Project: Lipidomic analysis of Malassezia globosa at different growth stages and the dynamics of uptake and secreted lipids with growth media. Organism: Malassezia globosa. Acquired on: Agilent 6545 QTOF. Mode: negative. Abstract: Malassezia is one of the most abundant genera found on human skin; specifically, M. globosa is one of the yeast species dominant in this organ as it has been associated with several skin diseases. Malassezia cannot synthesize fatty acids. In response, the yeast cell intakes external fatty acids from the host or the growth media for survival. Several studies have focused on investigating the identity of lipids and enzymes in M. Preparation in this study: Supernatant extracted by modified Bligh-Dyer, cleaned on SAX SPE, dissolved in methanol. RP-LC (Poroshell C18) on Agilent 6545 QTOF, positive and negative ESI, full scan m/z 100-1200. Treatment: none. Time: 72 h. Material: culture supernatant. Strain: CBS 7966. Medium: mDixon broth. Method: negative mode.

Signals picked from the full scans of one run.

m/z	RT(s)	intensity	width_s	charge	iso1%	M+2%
213.150	71	9.5e2	6	-	-	-
223.798	72	1.5e3	6	-	-	-
169.833	72	1.3e3	6	-	-	-
202.019	72	1.0e3	6	-	-	-
118.041	72	9.7e2	9	-	-	-
168.836	73	1.3e3	4	-	-	-
590.297	73	2.3e3	2	1	33	-
223.134	73	1.1e3	2	-	-	-
105.017	73	9.3e2	3	-	-	-
925.615	73	1.6e3	2	1	46	-
259.193	73	1.2e3	2	-	-	-
287.224	73	1.1e3	2	-	-	-
104.997	73	1.1e3	3	-	-	-
534.345	73	9.1e2	2	-	-	-
592.307	73	9.0e2	2	-	-	-
204.017	74	1.6e3	2	-	-	-
522.288	74	2.2e3	3	-	-	-
856.595	74	1.8e3	3	1	63	-
520.296	74	1.4e3	2	-	-	-
313.167	74	1.2e3	3	-	-	-
283.192	74	1.2e3	4	-	-	-
531.300	74	1.1e3	3	-	-	-
839.589	74	1.0e3	4	-	-	-
1287.805	74	1.0e3	3	-	-	-
381.233	74	8.9e2	5	-	-	-
309.175	74	2.1e3	6	-	-	-
523.289	74	2.0e3	5	1	49	-
595.293	74	2.0e3	4	1	49	-
571.292	74	1.6e3	3	-	-	-
353.201	74	1.6e3	5	-	-	-
545.292	74	1.4e3	3	-	-	-
568.291	74	1.4e3	4	-	-	-
683.458	74	1.3e3	3	-	-	-
879.492	74	1.1e3	3	1	60	-
569.294	74	1.1e3	6	-	-	-
570.296	74	1.1e3	2	-	-	-
130.996	74	9.8e2	7	-	-	-
705.443	74	9.1e2	4	-	-	-
1261.803	75	2.2e3	4	1	85	42
858.580	75	2.1e3	4	-	-	-
496.298	75	1.8e3	4	-	-	-
547.296	75	1.6e3	4	-	-	-
594.295	75	1.5e3	5	-	-	-
548.294	75	1.3e3	4	-	-	-
1253.822	75	1.1e3	2	-	-	-
823.555	75	2.2e3	3	1	46	28
337.206	75	1.9e3	5	-	-	-
487.265	75	1.8e3	4	1	47	55
404.334	75	1.5e3	3	-	-	-
404.359	75	1.4e3	3	-	-	-
1267.819	75	1.1e3	4	1	77	55
1271.835	75	1.1e3	3	1	90	49
543.145	75	1.0e3	4	-	-	-
527.285	75	1.0e3	3	-	-	-
809.402	75	9.8e2	2	1	74	-
558.291	75	9.2e2	6	-	-	-
855.605	75	9.0e2	2	-	-	-
495.296	75	2.0e3	5	-	-	-
566.290	75	1.9e3	5	-	-	-
877.491	75	1.9e3	3	1	55	-
854.529	75	1.7e3	3	-	-	-
504.298	75	1.4e3	3	-	-	-
1230.847	75	1.4e3	3	-	-	-
221.155	75	1.3e3	2	-	-	-
543.295	75	9.5e2	4	-	-	-
912.585	76	2.0e3	4	1	70	37
421.228	76	1.7e3	5	-	-	-
236.105	76	1.2e3	3	-	-	-
541.283	76	1.2e3	3	-	-	-
673.438	76	1.0e3	5	-	-	-
818.403	76	9.8e2	2	-	-	-
1283.792	76	9.2e2	3	-	-	-
898.608	76	1.8e3	2	1	53	39
104.001	76	1.1e3	5	-	-	-
813.553	76	9.4e2	4	-	-	-
297.154	76	1.7e3	4	-	-	-
574.202	77	1.9e3	3	-	-	-
313.240	77	1.4e3	2	-	-	-
574.271	77	1.0e3	2	-	-	-
361.239	77	1.0e3	2	-	-	-
505.300	77	9.5e2	4	-	-	-
576.198	77	1.9e3	2	1	34	-
928.599	77	1.7e3	3	1	62	-
522.304	77	1.6e3	2	-	-	-
475.269	77	1.4e3	7	-	-	-
549.289	77	1.2e3	5	-	-	-
939.633	77	1.0e3	2	-	-	-
113.003	77	9.7e2	6	-	-	-
892.576	77	9.5e2	2	-	-	-
616.319	77	2.2e3	3	1	44	-
521.312	77	2.0e3	2	-	-	-
564.316	77	1.9e3	3	-	-	-
515.285	77	1.6e3	5	-	-	-
157.016	77	1.4e3	4	-	-	-
562.302	77	1.4e3	3	-	-	-
176.020	77	1.4e3	3	-	-	-
907.606	77	1.2e3	2	1	52	-
770.488	77	1.2e3	2	1	58	-
563.320	77	1.1e3	3	-	-	-
1330.823	77	1.1e3	3	1	58	-
967.628	77	1.0e3	2	-	-	-
774.462	77	9.7e2	2	-	-	-
576.227	78	1.5e3	3	-	-	-
203.020	78	1.4e3	4	-	-	-
818.514	78	9.4e2	2	-	-	-
742.460	78	1.4e3	2	-	-	-
589.319	78	1.2e3	3	-	-	-
561.283	78	8.9e2	3	-	-	-
311.223	79	1.2e3	5	-	-	-
601.171	79	9.6e2	3	-	-	-
337.239	79	9.4e2	5	-	-	-
431.301	79	9.1e2	4	-	-	-
969.009	80	9.5e2	2	-	-	-
447.312	80	1.0e3	4	-	-	-
389.271	82	2.2e3	3	1	33	-
840.600	82	9.1e2	2	1	66	-
134.036	82	8.9e2	5	-	-	-
433.277	82	1.1e3	3	-	-	-
517.290	82	1.0e3	3	-	-	-
909.618	82	9.7e2	2	-	-	-
468.289	82	1.2e3	3	-	-	-
923.640	82	9.8e2	2	-	-	-
105.017	82	9.4e2	8	-	-	-
887.615	83	2.1e3	3	1	38	-
475.324	83	1.7e3	2	-	-	-
519.330	83	1.6e3	4	-	-	-
130.041	83	1.2e3	1	-	-	-
758.506	83	9.4e2	2	-	-	-
545.329	83	8.9e2	3	-	-	-
239.129	83	1.6e3	3	-	-	-
595.153	83	1.1e3	3	-	-	-
500.302	83	1.0e3	4	-	-	-
435.294	83	1.7e3	4	-	-	-
116.025	83	1.3e3	7	-	-	-
593.154	83	1.2e3	4	-	-	-
109.041	84	2.0e3	9	-	-	-
127.897	84	9.2e2	4	-	-	-
479.339	84	1.8e3	3	1	38	-
463.272	85	1.8e3	5	-	-	-
509.277	87	1.1e3	3	1	37	-
202.019	87	1.0e3	6	-	-	-
249.150	88	2.1e3	4	-	-	-
313.240	88	1.7e3	2	-	-	-
389.271	88	1.4e3	4	-	-	-
426.265	88	9.7e2	2	-	-	-
437.311	88	9.2e2	4	-	-	-
221.800	88	1.3e3	2	-	-	-
121.041	88	9.2e2	4	-	-	-
255.234	90	1.0e3	4	-	-	-
982.990	90	2.1e3	4	-	-	-
132.879	90	9.2e2	4	-	-	-
157.015	91	1.2e3	2	-	-	-
175.023	91	8.9e2	6	-	-	-
596.118	92	1.5e3	4	1	47	89
555.330	93	2.2e3	2	1	35	-
134.037	93	2.0e3	3	-	-	-
523.292	93	1.6e3	3	-	-	-
522.296	93	1.6e3	3	-	-	-
139.007	93	1.3e3	2	-	-	-
503.264	93	1.3e3	4	-	-	-
745.440	93	1.2e3	2	1	44	-
287.224	93	1.2e3	3	-	-	-
350.126	93	1.2e3	3	-	-	-
297.154	93	1.1e3	5	-	-	-
553.287	93	1.0e3	2	-	-	-
365.045	93	1.0e3	2	-	-	-
552.287	93	9.0e2	3	-	-	-
747.449	93	8.9e2	2	1	70	-
897.556	93	1.7e3	2	1	58	34
293.179	93	1.5e3	3	-	-	-
525.289	93	1.5e3	2	-	-	-
478.288	93	1.5e3	2	-	-	-
421.229	93	1.4e3	3	-	-	-
311.223	93	1.3e3	2	-	-	-
542.278	93	1.1e3	2	-	-	-
363.047	93	1.0e3	2	-	-	-
524.294	93	9.3e2	2	-	-	-
313.239	93	1.8e3	4	1	25	-
1186.151	93	1.3e3	3	-	-	-
520.293	93	1.2e3	3	-	-	-
606.329	93	9.8e2	3	-	-	-
309.174	93	9.7e2	3	-	-	-
172.830	94	2.2e3	6	-	-	-
146.962	95	9.2e2	3	-	-	-
215.166	96	8.9e2	3	-	-	-
179.014	96	9.2e2	3	-	-	-
449.293	97	1.5e3	4	-	-	-
171.831	97	1.6e3	7	-	-	-
106.041	98	1.3e3	2	-	-	-
169.834	98	2.0e3	18	-	-	-
955.972	98	1.8e3	16	-	-	-
177.017	98	1.4e3	10	-	-	-
1055.866	99	1.1e3	14	-	-	-
449.328	100	1.2e3	4	-	-	-
146.965	100	1.1e3	10	-	-	-
116.025	101	1.3e3	4	-	-	-
1053.869	101	1.1e3	11	-	-	-
225.796	101	1.1e3	3	-	-	-
168.836	103	2.0e3	11	-	-	-
167.837	103	1.8e3	6	-	-	-
